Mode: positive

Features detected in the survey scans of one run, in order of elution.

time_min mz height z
1.74 130.053 1.8e1 -
1.75 114.072 6.1e0 -
1.76 516.135 4.3e0 -
1.77 107.952 7.1e0 -
1.78 145.933 1.9e1 -
1.78 117.938 1.4e1 -
1.78 387.077 5.1e0 -
1.79 159.957 7.7e0 -
1.80 645.165 1.2e1 -
1.80 277.077 9.1e0 -
1.81 130.050 3.7e1 -
1.81 115.963 7.1e0 -
1.81 193.930 6.1e0 -
1.81 149.959 4.1e0 -
1.81 534.064 3.0e0 -
1.83 186.962 2.9e1 -
1.83 331.056 1.2e1 -
1.84 229.158 3.5e1 -
1.86 217.125 5.5e0 -
1.86 298.995 5.1e0 -
1.87 667.063 1.8e1 -
1.88 298.567 2.4e1 -
1.88 409.081 1.8e1 -
1.88 205.118 1.5e1 -
1.88 102.022 5.8e0 -
1.88 114.073 5.1e0 -
1.89 355.074 4.0e1 -
1.89 130.048 3.9e1 -
1.89 241.159 3.0e1 -
1.89 219.139 2.7e1 -
1.89 275.020 1.7e1 -
1.89 218.964 1.0e1 -
1.89 103.031 3.0e0 -
1.90 549.244 1.1e1 -
1.91 272.981 4.1e0 -
1.91 100.506 4.1e0 -
1.94 111.984 5.1e0 -
1.96 102.019 5.2e0 -
1.96 154.975 5.1e0 -
1.96 101.962 3.0e0 -
1.96 153.946 3.0e0 -
1.97 270.869 4.1e0 -
1.98 117.941 9.1e0 -
2.00 128.951 3.3e1 -
2.00 130.053 7.1e0 -
2.00 630.182 3.0e0 -
2.00 241.159 2.8e1 -
2.00 649.220 1.7e1 -
2.00 100.511 7.1e0 -
2.00 169.013 6.3e0 -
2.00 130.010 6.1e0 -
2.00 104.103 3.0e0 -
2.01 186.960 2.4e1 -
2.03 148.063 7.8e0 -
2.03 139.987 7.1e0 -
2.03 223.060 5.1e0 -
2.04 288.208 1.4e1 -
2.06 436.224 2.0e0 -
2.08 143.956 1.2e1 -
2.08 484.113 5.1e0 -
2.09 114.972 1.7e1 -
2.09 202.956 9.1e0 -
2.09 111.020 9.1e0 -
2.09 126.971 5.1e0 -
2.10 128.954 3.6e1 -
2.10 115.967 1.2e1 -
2.11 241.155 1.9e1 -
2.11 158.002 1.6e1 -
2.11 159.966 1.3e1 -
2.11 322.082 1.0e1 -
2.11 163.938 6.1e0 -
2.11 102.019 5.1e0 -
2.11 281.048 5.1e0 -
2.12 156.969 6.1e0 -
2.12 112.013 5.2e0 -
2.13 111.022 1.5e1 -
2.14 186.959 3.2e1 -
2.14 114.968 1.8e1 -
2.14 112.960 1.0e1 -
2.14 112.056 3.0e0 -
2.14 138.986 3.0e0 -
2.15 155.013 4.1e0 -
2.15 102.127 3.0e0 -
2.15 307.590 3.0e0 -
2.16 201.955 5.1e0 -
2.19 568.144 2.6e1 -
2.19 145.935 1.8e1 -
2.19 154.988 6.8e0 -
2.20 127.046 3.0e0 -
2.22 171.147 3.0e0 -
2.23 102.008 5.1e0 -
2.23 110.018 4.1e0 -
2.24 158.007 1.5e1 -
2.24 169.979 7.1e0 -
2.24 137.058 5.1e0 -
2.24 112.520 3.0e0 -
2.25 163.098 4.8e0 -
2.25 376.185 2.0e0 -
2.26 100.509 1.0e1 -
2.26 112.962 9.4e0 -
2.27 120.085 8.7e0 -
2.27 375.171 5.1e0 -
2.27 101.041 2.0e0 -
2.27 143.961 9.6e0 -
2.27 191.079 5.1e0 -
2.27 147.069 4.1e0 -
2.27 160.967 3.0e0 -
2.28 111.021 1.7e1 -
2.28 182.082 4.1e0 -
2.29 539.121 7.1e0 -
2.29 540.103 3.0e0 -
2.30 322.080 5.1e0 -
2.32 383.167 5.1e0 -
2.33 100.010 4.1e0 -
2.34 140.952 2.3e0 -
2.35 114.083 5.1e0 -
2.36 203.057 7.1e0 -
2.37 110.009 6.1e0 -
2.38 130.007 9.1e0 -
2.38 166.090 9.1e0 -
2.38 242.904 3.0e0 -
2.38 135.939 3.0e0 -
2.38 140.956 3.0e0 -
2.38 518.238 2.0e0 -
2.38 141.005 2.0e0 -
2.39 156.968 8.1e0 -
2.41 117.938 1.4e1 -
2.41 154.968 5.9e0 -
2.42 112.017 9.1e0 -
2.43 121.084 5.1e0 -
2.44 138.977 4.5e0 -
2.44 501.265 2.0e0 -
2.44 165.064 2.0e0 -
2.45 114.971 1.8e1 -
2.45 334.171 1.1e1 -
2.48 158.004 1.7e1 -
2.48 417.242 7.6e0 -
2.49 443.162 1.3e1 -
2.49 149.956 6.6e0 -
2.49 111.984 9.2e0 -
2.50 112.010 7.1e0 -
2.50 176.982 3.0e0 -
2.51 189.956 3.6e1 -
2.51 116.069 1.5e1 -
2.51 114.073 5.1e0 -
2.52 161.964 9.1e0 -
2.52 130.014 8.2e0 -
2.52 150.049 3.0e0 -
2.55 103.055 3.2e1 -
2.55 122.093 9.1e0 -
2.56 338.106 2.1e1 -
2.56 362.174 5.1e0 -
2.57 195.119 5.1e0 -
2.59 137.061 2.7e1 -
2.59 145.941 2.0e1 -
2.60 117.932 9.2e0 -
2.60 202.955 5.1e0 -
2.60 151.950 3.0e0 -
2.60 117.937 1.1e1 -
2.60 149.951 4.1e0 -
2.61 143.068 3.0e0 -
2.62 447.243 2.0e0 -
2.63 186.959 3.8e1 -
2.63 114.970 1.3e1 -
2.63 143.966 9.6e0 -
2.63 116.073 3.1e0 -
2.64 158.005 1.4e1 -
2.64 100.510 9.1e0 -
2.65 102.013 6.7e0 -
2.66 195.122 2.1e1 -
2.66 114.974 1.5e1 -
2.67 355.106 1.2e1 -
2.67 112.957 7.1e0 -
2.68 303.882 7.1e0 -
2.70 163.091 3.0e0 -
2.71 422.157 1.6e1 -
2.71 169.985 1.1e1 -
2.71 115.969 1.1e1 -
2.71 363.030 7.1e0 -
2.71 158.093 6.8e0 -
2.71 130.058 4.1e0 -
2.73 186.961 3.8e1 -
2.73 143.959 1.0e1 -
2.73 286.180 6.1e0 -
2.74 132.104 8.1e0 -
2.74 172.003 3.2e0 -
2.74 322.100 3.0e0 -
2.75 115.963 1.2e1 -
2.75 131.984 3.7e0 -
2.75 111.518 3.0e0 -
2.77 158.005 2.0e1 -
2.77 145.933 1.9e1 -
2.77 111.518 3.0e0 -
2.77 116.073 5.1e0 -
2.78 404.154 3.9e1 -
2.78 259.048 2.9e1 -
2.78 242.154 1.2e1 -
2.78 112.959 1.1e1 -
2.79 112.017 1.2e1 -
2.79 274.180 1.1e1 -
2.79 516.239 1.0e1 -
2.79 140.969 4.1e0 -
2.80 100.507 1.0e1 -
2.80 187.963 4.1e0 -
2.82 102.020 1.1e1 -
2.82 120.087 6.1e0 -
2.84 130.007 6.1e0 -
2.84 142.956 5.1e0 -
2.84 247.132 5.1e0 -
2.85 159.030 2.5e1 -
2.86 331.012 1.6e1 -
2.86 159.966 1.0e1 -
2.86 166.085 6.1e0 -
2.86 111.518 5.1e0 -
2.87 110.019 1.3e1 -
2.87 132.102 1.1e1 -
2.88 156.970 1.6e1 -
2.88 117.962 5.2e0 -
2.88 187.102 2.0e0 -
2.89 157.087 6.9e0 -
2.90 159.971 1.1e1 -
2.90 117.939 8.1e0 -
2.91 234.019 3.0e0 -
2.92 111.021 2.7e1 -
2.92 145.928 1.0e1 -
2.92 195.918 4.1e0 -
2.93 140.955 4.1e0 -
2.93 137.059 3.0e0 -
2.94 318.163 8.1e0 -
2.94 116.063 6.1e0 -
2.94 147.057 4.1e0 -
2.94 544.884 2.0e0 -
2.95 171.144 6.1e0 -
2.96 236.950 7.1e0 -
2.97 195.918 4.1e0 -
2.98 111.981 1.5e1 -
2.99 154.997 6.3e0 -
3.00 117.969 5.1e0 -
3.01 159.964 1.3e1 -
3.04 179.981 4.1e0 -
3.04 326.204 3.0e0 -
3.04 186.958 3.1e1 -
3.06 158.008 2.1e1 -
3.07 111.985 1.1e1 -
3.07 130.007 9.1e0 -
3.08 142.970 6.1e0 -
3.09 159.966 1.1e1 -
3.09 110.020 8.1e0 -
3.10 130.010 6.1e0 -
3.10 140.957 3.0e0 -
3.11 137.962 4.1e0 -
3.11 171.145 3.0e0 -
3.15 117.939 7.9e0 -
3.15 115.966 1.1e1 -
3.15 111.517 4.1e0 -
3.16 493.131 4.1e0 -
3.17 380.194 5.1e0 -
3.18 100.508 1.1e1 -
3.18 159.960 1.0e1 -
3.19 186.957 3.3e1 -
3.19 202.961 5.1e0 -
3.20 110.016 1.0e1 -
3.20 187.971 8.5e0 -
3.22 406.146 3.7e1 -
3.22 407.143 9.4e0 -
3.23 787.176 3.3e1 -
3.23 112.966 8.1e0 -
3.24 112.019 1.1e1 -
3.24 142.964 1.0e1 -
3.25 100.511 1.1e1 -
3.25 109.028 5.1e0 -
3.26 102.012 6.1e0 -
3.28 117.936 7.1e0 -
3.29 145.940 1.7e1 -
3.31 131.968 4.1e0 -
3.31 151.961 3.0e0 -
3.32 186.958 3.8e1 -
3.32 156.969 8.1e0 -
3.32 112.520 2.0e0 -
3.33 114.974 1.4e1 -
3.34 111.985 1.6e1 -
3.35 102.030 5.1e0 -
3.35 262.872 4.1e0 -
3.36 143.961 1.0e1 -
3.37 137.985 3.0e0 -
3.37 114.078 8.7e0 -
3.38 156.977 9.9e0 -
3.39 159.965 9.1e0 -
3.41 599.160 2.4e1 -
3.41 581.156 1.3e1 -
3.42 187.953 5.1e0 -
3.42 108.965 2.0e0 -
3.45 111.987 1.5e1 -
3.45 143.963 1.3e1 -
3.45 241.886 5.7e0 -
3.48 110.019 1.1e1 -
3.49 442.119 3.0e0 -
3.49 112.516 3.0e0 -
3.49 101.006 2.1e0 -
3.50 115.965 1.2e1 -
3.51 154.989 9.8e0 -
3.51 124.957 3.0e0 -
3.52 163.948 3.0e0 -
3.53 259.109 1.6e1 -
3.54 457.122 2.5e1 -
3.54 111.987 1.4e1 -
3.54 143.960 1.0e1 -
3.55 163.100 2.6e1 -
3.55 127.077 1.9e1 -
3.55 100.010 5.1e0 -
3.55 155.971 4.1e0 -
3.57 158.005 1.5e1 -
3.57 112.020 1.3e1 -
3.58 130.011 1.1e1 -
3.58 139.988 5.5e0 -
3.60 338.545 1.7e1 -
3.61 159.966 9.1e0 -
3.63 145.935 1.6e1 -
3.64 130.160 2.2e1 -
3.64 149.028 6.1e0 -
3.64 241.887 4.1e0 -
3.64 141.961 3.9e1 1
3.64 102.014 1.0e1 -
3.64 114.979 9.1e0 -
3.66 141.957 3.8e1 1
3.66 115.969 1.2e1 -
3.66 156.969 8.1e0 -
3.67 139.031 6.1e0 -
3.67 117.965 6.1e0 -
3.67 1078.336 2.0e0 -
3.70 773.226 1.3e1 -
3.70 112.018 1.1e1 -
3.70 403.151 4.1e0 -
3.70 757.202 6.1e0 -
3.70 652.138 6.1e0 -
3.71 467.130 1.1e1 -
3.71 115.964 1.0e1 -
3.71 339.105 5.1e0 -
3.73 186.961 3.6e1 -
3.73 438.197 1.0e1 -
3.73 100.015 3.0e0 -
3.74 186.956 3.5e1 -
3.75 114.970 1.2e1 -
3.75 159.970 1.1e1 -
3.75 100.509 1.2e1 -
3.75 130.007 1.0e1 -
3.77 111.020 3.4e1 -
3.77 452.173 2.4e1 -
3.79 597.156 3.3e1 -
3.80 1215.224 3.7e1 -
3.80 607.615 3.6e1 -
3.80 345.210 1.2e1 -
3.80 358.564 9.1e0 -
3.81 141.961 3.2e1 -
3.81 583.492 2.2e1 -
3.81 145.930 8.3e0 -
3.81 685.082 6.6e0 -
3.82 186.960 3.8e1 -
3.84 407.187 1.3e1 -
3.84 112.958 1.1e1 -
3.84 143.960 9.6e0 -
3.85 130.006 1.0e1 -
3.86 1217.203 2.0e1 -
3.86 339.042 1.8e1 -
3.86 110.016 1.2e1 -
3.86 558.277 3.0e0 -
3.87 263.137 1.3e1 -
3.88 592.119 3.9e1 -
3.88 1200.234 1.7e1 -
3.89 618.067 3.1e1 -
3.89 341.144 1.2e1 -
3.89 131.967 7.1e0 -
3.90 619.071 2.6e1 -
3.90 177.055 9.1e0 -
3.94 545.042 3.0e1 -
3.94 516.148 1.6e1 -
3.95 112.016 1.4e1 -
3.97 145.932 9.5e0 -
3.97 169.983 8.1e0 -
3.99 111.983 1.2e1 -
3.99 423.178 8.1e0 -
3.99 111.522 4.1e0 -
4.00 597.185 1.9e1 -
4.01 186.957 3.3e1 -
4.03 115.968 1.4e1 -
4.03 263.143 1.2e1 -
4.03 610.271 9.0e0 -
4.04 432.287 3.4e1 -
4.05 100.508 1.0e1 -
4.06 659.107 1.2e1 -
4.06 331.555 6.1e0 -
4.08 728.219 3.3e1 -
4.08 701.089 2.2e1 -
4.08 433.113 2.0e1 -
4.08 678.133 1.7e1 -
4.08 613.160 1.5e1 -
4.08 729.046 1.3e1 -
4.08 194.510 7.1e0 -
4.08 182.961 5.1e0 -
4.09 787.240 3.6e1 -
